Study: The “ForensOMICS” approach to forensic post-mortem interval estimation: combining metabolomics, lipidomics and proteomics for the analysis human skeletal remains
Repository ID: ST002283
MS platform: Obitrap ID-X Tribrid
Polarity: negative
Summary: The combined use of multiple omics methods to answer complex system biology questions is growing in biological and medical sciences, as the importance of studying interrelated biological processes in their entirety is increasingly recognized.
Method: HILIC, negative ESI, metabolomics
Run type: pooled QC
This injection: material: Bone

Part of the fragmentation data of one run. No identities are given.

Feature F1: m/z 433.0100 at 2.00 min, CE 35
96.959 <0.17>, 96.969 <0.05>, 111.088 <0.05>, 112.985 <0.42>, 149.009 <0.07>, 202.156 <0.04>, 269.194 <0.05>, 284.973 <0.27>, 297.242 <1.00>, 317.208 <0.05>, 319.225 <0.07>, 365.229 <0.90>, 416.980 <0.05>, 433.009 <0.10>

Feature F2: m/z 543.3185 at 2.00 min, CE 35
80.048 <0.02>, 96.959 <0.06>, 118.003 <0.03>, 121.950 <0.02>, 242.153 <0.08>, 243.157 <0.04>, 260.308 <0.03>, 264.254 <0.03>, 297.242 <0.04>, 299.257 <0.06>, 339.198 <0.25>, 397.988 <0.03>, 407.185 <0.08>, 543.319 <1.00>

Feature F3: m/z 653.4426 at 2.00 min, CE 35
112.985 <0.04>, 183.011 <0.04>, 295.226 <0.03>, 305.214 <0.04>, 321.242 <0.03>, 325.183 <0.03>, 339.198 <1.00>, 340.201 <0.02>, 353.214 <0.02>

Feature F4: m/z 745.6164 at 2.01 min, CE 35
295.225 <0.03>, 297.242 <0.08>, 298.245 <0.03>, 299.257 <1.00>, 339.198 <0.09>

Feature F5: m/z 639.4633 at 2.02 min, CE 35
183.011 <0.05>, 299.257 <0.03>, 305.214 <0.03>, 319.229 <0.02>, 325.183 <0.09>, 339.198 <1.00>, 340.202 <0.04>

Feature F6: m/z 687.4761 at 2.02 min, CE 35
279.231 <0.06>, 282.216 <0.05>, 295.226 <0.11>, 297.242 <0.83>, 299.257 <1.00>, 300.261 <0.07>, 305.213 <0.10>, 319.224 <0.11>, 325.182 <0.09>, 339.198 <0.37>, 365.229 <0.49>, 365.954 <0.06>, 367.245 <0.61>, 619.488 <0.51>

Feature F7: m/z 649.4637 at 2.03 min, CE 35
183.102 <0.15>, 205.083 <0.18>, 279.232 <0.31>, 295.227 <1.00>, 297.242 <0.39>, 299.197 <0.11>, 301.214 <0.36>, 305.214 <0.49>, 317.208 <1.00>, 333.181 <0.11>, 333.203 <0.17>, 335.219 <0.67>, 339.199 <0.15>, 649.463 <0.95>

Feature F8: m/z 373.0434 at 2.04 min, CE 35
79.957 <0.12>, 95.891 <0.04>, 121.920 <0.04>, 163.039 <0.06>, 177.018 <0.10>, 208.975 <0.08>, 225.006 <0.26>, 284.214 <0.04>, 299.258 <0.07>, 305.214 <1.00>, 355.264 <0.05>, 357.012 <0.51>, 358.992 <0.09>, 373.043 <0.09>

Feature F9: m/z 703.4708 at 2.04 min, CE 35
279.234 <0.04>, 295.228 <0.07>, 297.244 <0.10>, 299.260 <1.00>, 301.215 <0.03>, 317.210 <0.16>, 335.222 <0.06>, 339.201 <0.08>, 365.231 <0.04>, 367.248 <0.21>, 381.227 <0.12>, 403.206 <0.04>, 619.492 <0.07>, 635.488 <0.11>

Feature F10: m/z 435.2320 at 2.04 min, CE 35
112.985 <0.35>, 299.025 <0.06>, 299.257 <1.00>, 319.224 <0.06>, 321.240 <0.06>, 367.245 <0.68>

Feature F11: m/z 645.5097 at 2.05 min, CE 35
251.238 <0.04>, 295.226 <1.00>, 297.242 <0.04>, 299.258 <0.13>, 305.214 <0.10>, 313.237 <0.06>, 319.228 <0.04>, 322.014 <0.03>, 325.183 <0.06>, 339.198 <0.13>, 345.241 <0.08>, 347.256 <0.04>, 358.991 <0.04>, 645.501 <0.07>

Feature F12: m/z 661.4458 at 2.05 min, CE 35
171.102 <0.02>, 282.994 <0.03>, 295.227 <0.03>, 299.259 <0.02>, 319.229 <0.05>, 325.183 <0.04>, 329.247 <0.02>, 339.198 <1.00>, 347.257 <0.04>, 494.050 <0.02>, 615.394 <0.04>, 661.447 <0.12>

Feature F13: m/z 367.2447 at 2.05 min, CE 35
299.258 <1.00>, 319.224 <0.03>, 321.241 <0.06>, 367.245 <0.24>

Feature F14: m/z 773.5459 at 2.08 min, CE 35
299.257 <0.03>, 473.280 <1.00>, 735.518 <0.04>

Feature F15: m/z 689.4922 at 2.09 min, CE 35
282.993 <0.02>, 299.257 <1.00>, 319.226 <0.05>, 321.239 <0.05>, 367.244 <0.59>, 621.504 <0.34>

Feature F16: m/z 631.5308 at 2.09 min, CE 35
297.242 <0.02>, 299.258 <1.00>

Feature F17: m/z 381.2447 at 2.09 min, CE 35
96.959 <0.08>, 183.102 <0.10>, 205.083 <0.04>, 239.073 <0.03>, 251.088 <0.03>, 253.089 <0.07>, 267.105 <0.04>, 279.231 <0.06>, 295.227 <0.13>, 297.242 <0.13>, 317.208 <0.08>, 335.219 <0.06>, 343.265 <0.04>, 381.245 <1.00>

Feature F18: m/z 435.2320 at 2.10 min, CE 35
112.985 <0.36>, 299.025 <0.04>, 299.258 <1.00>, 319.224 <0.05>, 321.240 <0.06>, 367.245 <0.77>

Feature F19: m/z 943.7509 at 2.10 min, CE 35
281.246 <0.03>, 290.864 <0.02>, 299.257 <1.00>, 305.211 <0.02>, 319.224 <0.09>, 321.239 <0.06>, 621.505 <0.98>, 621.563 <0.04>

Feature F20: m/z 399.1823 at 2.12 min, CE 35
84.938 <0.06>, 99.925 <0.13>, 100.933 <0.20>, 101.090 <0.03>, 115.920 <0.12>, 116.928 <0.52>, 121.848 <0.04>, 159.959 <0.03>, 282.055 <0.06>, 337.182 <0.05>, 369.173 <0.03>, 381.172 <0.27>, 395.152 <0.06>, 399.183 <1.00>

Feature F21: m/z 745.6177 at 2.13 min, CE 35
299.257 <1.00>, 474.284 <0.02>

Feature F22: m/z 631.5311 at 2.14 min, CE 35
299.258 <1.00>

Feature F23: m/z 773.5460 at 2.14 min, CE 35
299.257 <0.12>, 367.244 <0.05>, 473.280 <1.00>, 595.384 <0.04>, 727.478 <0.02>

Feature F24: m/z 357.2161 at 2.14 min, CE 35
213.272 <0.03>, 253.178 <0.03>, 257.889 <0.03>, 297.242 <0.06>, 299.258 <0.56>, 311.258 <0.14>, 333.707 <0.03>, 336.960 <0.03>, 357.216 <1.00>

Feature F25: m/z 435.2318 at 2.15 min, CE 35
112.985 <0.36>, 165.040 <0.06>, 167.037 <0.03>, 299.025 <0.03>, 299.258 <1.00>, 319.224 <0.06>, 321.239 <0.07>, 367.245 <0.75>

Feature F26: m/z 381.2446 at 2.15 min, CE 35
80.080 <0.03>, 80.916 <0.07>, 174.866 <0.03>, 239.074 <0.05>, 245.117 <0.04>, 253.089 <0.06>, 277.103 <0.03>, 295.226 <0.04>, 296.958 <0.04>, 297.242 <0.07>, 317.210 <0.03>, 343.267 <0.05>, 381.246 <1.00>

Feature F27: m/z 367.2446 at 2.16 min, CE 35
299.258 <1.00>, 319.224 <0.02>, 321.240 <0.04>, 367.245 <0.30>

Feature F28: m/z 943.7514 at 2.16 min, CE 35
160.984 <0.02>, 299.257 <1.00>, 318.119 <0.02>, 319.224 <0.06>, 321.239 <0.07>, 347.054 <0.02>, 459.272 <0.02>, 469.303 <0.03>, 556.600 <0.02>, 621.504 <0.91>, 693.901 <0.02>, 880.907 <0.02>, 907.802 <0.02>, 943.751 <0.03>

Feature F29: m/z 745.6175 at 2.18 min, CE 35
297.242 <0.03>, 299.257 <1.00>

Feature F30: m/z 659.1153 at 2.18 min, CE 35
91.022 <0.72>, 165.040 <0.38>, 223.027 <1.00>, 225.006 <0.99>, 239.058 <0.40>, 282.994 <0.15>, 297.046 <0.14>, 299.025 <0.90>, 313.077 <0.15>, 357.012 <0.64>, 373.044 <0.75>, 480.295 <0.44>, 481.298 <0.43>, 613.393 <0.18>

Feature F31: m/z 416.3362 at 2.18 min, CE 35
84.009 <1.00>, 101.997 <0.31>, 133.972 <0.28>, 141.854 <0.32>, 202.789 <0.29>, 250.295 <0.31>, 312.181 <0.32>, 318.776 <0.29>

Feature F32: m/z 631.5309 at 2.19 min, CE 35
299.258 <1.00>

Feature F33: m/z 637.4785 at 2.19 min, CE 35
86.055 <0.04>, 113.029 <0.04>, 155.026 <0.04>, 243.099 <0.04>, 258.946 <0.04>, 270.281 <0.04>, 271.962 <0.03>, 284.878 <0.03>, 299.258 <1.00>, 334.182 <0.03>, 507.400 <0.04>, 637.482 <0.20>

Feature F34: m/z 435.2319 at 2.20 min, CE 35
112.985 <0.36>, 149.009 <0.03>, 151.005 <0.03>, 165.040 <0.12>, 166.039 <0.02>, 167.037 <0.07>, 281.247 <0.02>, 299.258 <1.00>, 319.223 <0.07>, 320.257 <0.02>, 321.239 <0.06>, 367.245 <0.78>

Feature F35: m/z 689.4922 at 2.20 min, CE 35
123.041 <0.03>, 223.027 <0.04>, 267.774 <0.03>, 280.182 <0.04>, 297.240 <0.04>, 299.257 <1.00>, 303.088 <0.04>, 319.227 <0.05>, 321.240 <0.05>, 367.244 <0.67>, 420.813 <0.03>, 553.334 <0.07>, 621.505 <0.36>, 643.388 <0.11>

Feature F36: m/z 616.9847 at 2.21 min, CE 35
82.916 <0.08>, 84.990 <0.47>, 170.990 <0.08>, 221.071 <0.07>, 237.949 <0.09>, 357.422 <0.08>, 375.237 <0.22>, 462.284 <0.14>, 480.295 <1.00>, 481.298 <0.27>, 547.398 <0.09>, 570.345 <0.55>, 571.348 <0.18>

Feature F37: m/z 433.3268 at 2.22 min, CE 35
149.009 <0.37>, 151.053 <0.02>, 160.085 <0.03>, 165.040 <1.00>, 211.852 <0.03>, 235.885 <0.02>, 249.194 <0.02>, 287.150 <0.03>, 297.242 <0.04>, 365.231 <0.03>, 433.332 <0.06>

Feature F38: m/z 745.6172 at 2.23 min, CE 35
297.242 <0.05>, 299.257 <1.00>

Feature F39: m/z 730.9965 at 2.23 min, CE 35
126.106 <0.06>, 134.988 <1.00>, 220.988 <0.15>, 301.723 <0.06>, 313.676 <0.06>, 325.182 <0.06>, 432.275 <0.07>, 462.288 <0.53>, 520.209 <0.06>, 552.339 <0.54>, 594.386 <0.34>, 684.436 <0.55>, 695.131 <0.06>

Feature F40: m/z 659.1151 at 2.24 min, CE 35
91.021 <0.74>, 165.040 <0.33>, 223.027 <0.78>, 225.006 <0.96>, 239.058 <0.33>, 282.994 <0.17>, 299.025 <0.88>, 357.012 <0.63>, 373.043 <0.58>, 375.237 <0.23>, 480.295 <1.00>, 481.297 <0.82>, 612.391 <0.48>, 613.393 <0.77>

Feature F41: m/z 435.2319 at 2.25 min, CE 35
73.028 <0.06>, 73.921 <0.07>, 75.921 <0.07>, 112.985 <0.27>, 165.040 <0.14>, 197.230 <0.07>, 267.003 <0.07>, 299.258 <1.00>, 367.245 <0.80>, 417.333 <0.10>

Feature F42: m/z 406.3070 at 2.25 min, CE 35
144.102 <1.00>, 155.158 <0.63>, 307.897 <0.54>, 332.269 <0.93>, 385.915 <0.56>

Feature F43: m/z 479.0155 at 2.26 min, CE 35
73.018 <0.83>, 75.950 <0.83>, 82.899 <1.00>, 164.051 <0.86>

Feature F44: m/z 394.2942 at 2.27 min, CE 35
121.995 <0.05>, 166.148 <0.05>, 191.785 <0.05>, 232.735 <0.04>, 267.194 <0.05>, 295.226 <1.00>, 352.322 <0.05>, 377.305 <0.46>, 382.903 <0.05>, 391.074 <0.04>

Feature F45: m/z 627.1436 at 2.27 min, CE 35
91.022 <0.30>, 122.022 <0.10>, 163.091 <0.09>, 223.027 <1.00>, 225.007 <0.46>, 239.058 <0.36>, 267.054 <0.08>, 282.993 <0.10>, 295.226 <0.22>, 296.230 <0.21>, 299.025 <0.89>, 312.226 <0.13>, 511.800 <0.08>, 581.049 <0.09>

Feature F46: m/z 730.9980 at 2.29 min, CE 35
82.042 <0.05>, 134.988 <1.00>, 147.041 <0.06>, 176.163 <0.06>, 220.988 <0.19>, 441.076 <0.06>, 462.288 <0.55>, 493.240 <0.08>, 552.338 <0.56>, 594.386 <0.53>, 684.436 <0.64>

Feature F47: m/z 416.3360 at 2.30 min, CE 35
84.009 <1.00>, 97.111 <0.31>, 130.909 <0.28>, 279.816 <0.28>

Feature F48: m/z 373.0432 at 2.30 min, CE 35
76.962 <0.24>, 88.886 <0.23>, 91.021 <0.34>, 177.018 <0.31>, 208.975 <0.45>, 220.939 <0.30>, 225.006 <0.35>, 256.741 <0.27>, 301.004 <0.31>, 327.232 <0.44>, 327.289 <0.68>, 357.012 <1.00>, 358.992 <0.33>, 373.045 <0.30>

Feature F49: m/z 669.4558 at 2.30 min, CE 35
176.046 <0.54>, 383.133 <0.51>, 399.056 <0.64>, 456.967 <0.58>, 502.756 <0.69>, 588.612 <0.64>, 623.385 <0.57>, 623.452 <1.00>, 669.453 <0.73>

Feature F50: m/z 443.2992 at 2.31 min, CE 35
69.034 <1.00>, 102.956 <0.90>, 113.024 <0.87>, 202.241 <0.36>

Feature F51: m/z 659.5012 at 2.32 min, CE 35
121.990 <0.04>, 148.010 <0.05>, 158.204 <0.04>, 284.972 <0.06>, 299.025 <0.04>, 327.231 <0.16>, 327.289 <0.13>, 376.240 <0.13>, 463.287 <0.07>, 480.295 <0.28>, 481.298 <1.00>, 612.394 <0.05>, 613.394 <0.81>

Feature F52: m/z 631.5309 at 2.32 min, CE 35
79.071 <0.12>, 196.033 <0.15>, 205.010 <0.13>, 273.866 <0.12>, 299.257 <1.00>, 416.421 <0.13>, 502.600 <0.12>, 515.293 <0.14>, 541.070 <0.13>, 541.688 <0.12>, 602.658 <0.13>

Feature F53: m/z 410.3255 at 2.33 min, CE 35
64.697 <0.11>, 76.670 <0.08>, 93.839 <0.09>, 126.751 <0.09>, 135.170 <0.11>, 146.407 <0.09>, 157.764 <0.09>, 173.405 <1.00>, 214.471 <0.09>, 248.378 <0.09>, 410.329 <0.18>

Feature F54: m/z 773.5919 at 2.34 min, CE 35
158.974 <0.26>, 281.931 <0.15>, 283.241 <0.22>, 327.231 <0.84>, 327.288 <0.17>, 462.283 <0.32>, 463.285 <0.37>, 518.585 <0.17>, 591.594 <0.15>, 594.380 <0.33>, 595.384 <1.00>, 709.428 <0.40>, 727.481 <0.63>, 770.188 <0.16>

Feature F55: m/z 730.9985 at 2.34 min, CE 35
100.934 <0.11>, 121.914 <0.13>, 126.114 <0.11>, 134.988 <0.63>, 173.059 <0.11>, 183.113 <0.11>, 332.857 <0.11>, 375.239 <0.12>, 462.288 <0.90>, 539.172 <0.12>, 552.338 <0.85>, 594.385 <0.53>, 684.436 <1.00>, 685.440 <0.12>

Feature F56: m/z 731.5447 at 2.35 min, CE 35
134.988 <0.62>, 282.995 <0.16>, 327.233 <0.54>, 371.880 <0.15>, 462.288 <0.35>, 463.290 <0.51>, 553.342 <0.73>, 558.241 <0.13>, 594.385 <0.14>, 595.389 <0.54>, 637.896 <0.14>, 662.781 <0.13>, 685.438 <1.00>, 687.610 <0.14>

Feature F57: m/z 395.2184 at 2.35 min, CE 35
64.084 <0.11>, 130.087 <0.12>, 174.955 <0.18>, 255.263 <0.12>, 295.226 <0.34>, 296.230 <1.00>, 327.232 <0.23>, 327.289 <0.21>, 377.305 <0.30>, 378.308 <0.44>, 395.219 <0.17>

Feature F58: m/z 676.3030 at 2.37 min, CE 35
105.080 <0.26>, 112.985 <1.00>, 114.079 <0.28>, 150.191 <0.24>, 153.832 <0.24>, 172.870 <0.23>, 308.993 <0.25>, 564.249 <0.28>

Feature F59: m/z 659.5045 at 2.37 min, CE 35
91.022 <0.06>, 223.027 <0.07>, 283.241 <0.15>, 284.973 <0.05>, 295.227 <0.05>, 327.231 <0.70>, 327.289 <0.10>, 375.237 <0.08>, 376.240 <0.15>, 463.286 <0.10>, 480.295 <0.29>, 481.298 <1.00>, 532.512 <0.05>, 613.394 <0.79>

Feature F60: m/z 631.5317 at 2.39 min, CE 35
191.787 <0.13>, 281.099 <0.13>, 299.258 <1.00>, 491.430 <0.15>, 626.454 <0.13>

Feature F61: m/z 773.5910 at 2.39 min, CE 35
283.241 <0.30>, 289.325 <0.12>, 311.148 <0.13>, 327.231 <0.69>, 330.699 <0.12>, 455.263 <0.15>, 462.283 <0.20>, 463.286 <0.33>, 549.529 <0.14>, 594.381 <0.28>, 595.384 <1.00>, 695.849 <0.14>, 714.087 <0.12>, 727.479 <0.80>

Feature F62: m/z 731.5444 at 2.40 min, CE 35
121.932 <0.15>, 161.077 <0.12>, 218.275 <0.12>, 248.301 <0.12>, 283.243 <0.13>, 327.234 <0.35>, 375.241 <0.14>, 462.288 <0.36>, 463.291 <0.85>, 552.337 <0.20>, 553.341 <0.59>, 595.387 <0.47>, 665.400 <0.15>, 685.437 <1.00>

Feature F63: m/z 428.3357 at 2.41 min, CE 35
65.025 <0.38>, 116.067 <0.35>, 164.071 <1.00>, 252.040 <0.42>, 259.985 <0.44>, 293.327 <0.36>, 302.808 <0.36>

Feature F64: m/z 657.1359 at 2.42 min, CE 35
91.021 <0.54>, 93.001 <0.06>, 149.009 <0.12>, 165.040 <0.34>, 167.019 <0.05>, 223.027 <1.00>, 239.058 <0.29>, 295.226 <0.10>, 297.046 <0.37>, 313.077 <0.13>, 315.057 <0.08>, 371.064 <0.10>, 416.976 <0.04>, 438.258 <0.04>

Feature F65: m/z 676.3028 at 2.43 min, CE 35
112.985 <1.00>, 180.973 <0.09>, 244.010 <0.04>, 255.231 <0.04>, 319.734 <0.04>, 349.954 <0.04>, 562.801 <0.04>, 630.313 <0.04>

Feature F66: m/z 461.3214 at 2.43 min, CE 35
161.018 <0.78>, 169.030 <0.87>, 172.951 <0.99>, 221.205 <0.93>, 256.223 <1.00>, 403.495 <0.87>

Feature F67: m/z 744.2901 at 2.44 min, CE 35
112.985 <1.00>, 140.843 <0.08>, 164.794 <0.06>, 180.972 <0.11>, 191.875 <0.08>, 207.964 <0.10>, 238.750 <0.09>, 247.108 <0.08>, 248.959 <0.22>, 272.193 <0.10>, 460.166 <0.09>, 499.474 <0.09>, 698.375 <0.11>, 723.872 <0.09>

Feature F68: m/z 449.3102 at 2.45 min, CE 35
78.958 <0.03>, 93.880 <0.02>, 133.918 <0.02>, 171.102 <0.04>, 196.037 <0.06>, 234.219 <0.02>, 255.232 <1.00>, 280.235 <0.04>, 345.266 <0.03>, 419.485 <0.02>

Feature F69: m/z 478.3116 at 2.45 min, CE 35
69.088 <0.08>, 98.127 <0.06>, 109.936 <0.08>, 140.171 <0.06>, 142.140 <0.06>, 217.802 <0.06>, 221.153 <0.09>, 281.247 <1.00>, 286.986 <0.08>, 377.141 <0.06>

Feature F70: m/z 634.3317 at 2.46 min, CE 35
112.985 <1.00>, 177.802 <0.07>, 224.807 <0.06>, 281.248 <0.09>, 324.719 <0.06>, 346.952 <0.07>, 362.879 <0.07>, 477.717 <0.06>, 513.012 <0.06>

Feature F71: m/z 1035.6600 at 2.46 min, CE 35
109.910 <0.16>, 113.934 <0.15>, 119.889 <0.21>, 143.062 <0.21>, 166.100 <0.23>, 255.232 <0.68>, 412.873 <0.28>, 480.307 <1.00>, 497.157 <0.32>, 586.141 <0.30>, 619.017 <0.29>

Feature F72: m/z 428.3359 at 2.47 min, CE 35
87.866 <0.91>, 110.141 <0.77>, 145.970 <1.00>, 163.904 <0.81>, 164.163 <0.83>, 181.848 <0.85>, 189.130 <0.91>, 219.927 <0.80>

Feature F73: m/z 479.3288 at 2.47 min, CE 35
78.958 <0.12>, 87.008 <0.06>, 113.060 <0.21>, 123.081 <0.04>, 282.251 <0.09>, 283.263 <0.03>, 285.124 <0.04>, 289.038 <0.02>, 350.039 <0.02>, 350.800 <0.02>, 353.835 <0.02>, 400.891 <0.02>, 435.347 <0.06>, 479.328 <1.00>

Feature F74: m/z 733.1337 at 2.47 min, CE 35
91.021 <0.25>, 149.009 <0.28>, 165.040 <0.84>, 223.027 <0.79>, 225.006 <1.00>, 239.058 <0.18>, 282.994 <0.13>, 297.046 <0.10>, 299.025 <0.55>, 313.078 <0.09>, 357.012 <0.36>, 373.043 <0.33>, 657.415 <0.08>, 686.433 <0.10>

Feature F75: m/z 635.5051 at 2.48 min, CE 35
112.985 <0.05>, 259.242 <0.05>, 303.231 <1.00>

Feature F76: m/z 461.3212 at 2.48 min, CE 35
95.025 <0.90>, 126.980 <0.89>, 145.043 <0.94>, 179.038 <1.00>, 286.206 <0.83>, 292.179 <0.79>, 317.827 <0.80>

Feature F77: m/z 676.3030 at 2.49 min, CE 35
112.985 <1.00>, 271.710 <0.07>, 433.661 <0.08>, 602.784 <0.08>

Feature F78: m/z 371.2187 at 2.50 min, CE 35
75.984 <0.04>, 133.017 <0.05>, 149.009 <0.06>, 190.779 <0.05>, 223.027 <0.07>, 264.283 <0.05>, 283.262 <0.11>, 303.231 <1.00>, 325.272 <0.11>, 371.219 <0.35>

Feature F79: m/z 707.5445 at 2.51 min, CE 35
125.900 <0.03>, 180.197 <0.03>, 303.234 <1.00>, 334.152 <0.03>, 373.413 <0.03>, 432.866 <0.03>, 485.757 <0.03>, 536.528 <0.04>, 645.455 <0.03>, 661.469 <0.06>

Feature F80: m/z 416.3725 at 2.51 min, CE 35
84.008 <1.00>, 120.831 <0.35>, 121.969 <0.40>, 175.939 <0.44>, 187.044 <0.33>, 335.023 <0.33>, 406.219 <0.34>

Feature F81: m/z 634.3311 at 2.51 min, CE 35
100.983 <0.10>, 102.900 <0.09>, 105.964 <0.09>, 112.985 <1.00>, 121.993 <0.11>, 180.892 <0.08>, 205.035 <0.09>, 256.803 <0.08>, 281.247 <0.10>, 303.231 <0.11>, 334.371 <0.09>, 343.951 <0.09>, 568.455 <0.11>

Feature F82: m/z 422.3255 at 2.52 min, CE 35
117.851 <0.09>, 138.952 <0.17>, 225.999 <0.26>, 244.009 <1.00>, 271.906 <0.08>, 280.267 <0.08>, 295.227 <0.21>, 323.256 <0.08>, 337.755 <0.08>, 358.284 <0.19>, 376.105 <0.40>, 386.050 <0.09>, 405.334 <0.20>

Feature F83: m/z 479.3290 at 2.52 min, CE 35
78.958 <0.08>, 87.008 <0.18>, 113.060 <0.04>, 123.081 <0.05>, 205.158 <0.01>, 281.247 <0.05>, 282.250 <0.14>, 283.263 <0.04>, 285.125 <0.02>, 365.342 <0.01>, 391.354 <0.01>, 435.346 <0.08>, 435.382 <0.03>, 479.329 <1.00>

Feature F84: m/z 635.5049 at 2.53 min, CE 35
259.242 <0.04>, 303.231 <1.00>

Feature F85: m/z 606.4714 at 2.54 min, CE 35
112.985 <0.46>, 171.102 <0.25>, 172.106 <0.11>, 176.181 <0.11>, 185.117 <0.12>, 209.118 <0.15>, 281.246 <0.11>, 293.210 <0.13>, 303.231 <0.99>, 304.235 <1.00>, 327.216 <0.41>, 328.220 <0.54>, 329.222 <0.11>, 430.134 <0.10>

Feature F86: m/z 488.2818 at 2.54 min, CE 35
259.242 <0.04>, 303.231 <1.00>

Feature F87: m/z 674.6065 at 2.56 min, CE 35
95.919 <0.07>, 193.084 <0.09>, 203.866 <0.05>, 220.247 <0.06>, 249.110 <0.06>, 259.242 <0.08>, 267.267 <0.07>, 268.271 <0.09>, 303.231 <1.00>, 341.305 <0.07>, 342.308 <0.11>, 430.354 <0.06>, 455.339 <0.06>, 507.722 <0.06>

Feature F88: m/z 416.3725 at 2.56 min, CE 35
207.783 <0.61>, 245.223 <0.79>, 262.086 <0.78>, 274.101 <0.66>, 372.329 <1.00>, 394.665 <0.70>

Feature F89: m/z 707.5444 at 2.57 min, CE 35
121.953 <0.16>, 148.895 <0.13>, 174.845 <0.13>, 303.048 <0.13>, 303.233 <1.00>, 305.893 <0.14>, 395.333 <0.14>, 457.227 <0.12>, 661.469 <0.34>

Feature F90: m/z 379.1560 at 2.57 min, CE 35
84.938 <0.07>, 99.925 <0.32>, 100.933 <0.15>, 115.920 <0.07>, 116.928 <0.64>, 146.960 <0.08>, 174.955 <0.21>, 242.942 <0.02>, 317.156 <0.03>, 333.262 <0.02>, 335.167 <0.03>, 361.146 <0.05>, 375.125 <0.03>, 379.156 <1.00>

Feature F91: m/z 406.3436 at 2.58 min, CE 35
80.965 <0.88>, 90.979 <0.07>, 141.850 <0.08>, 149.916 <0.07>, 221.975 <0.08>, 331.267 <0.10>, 332.268 <1.00>
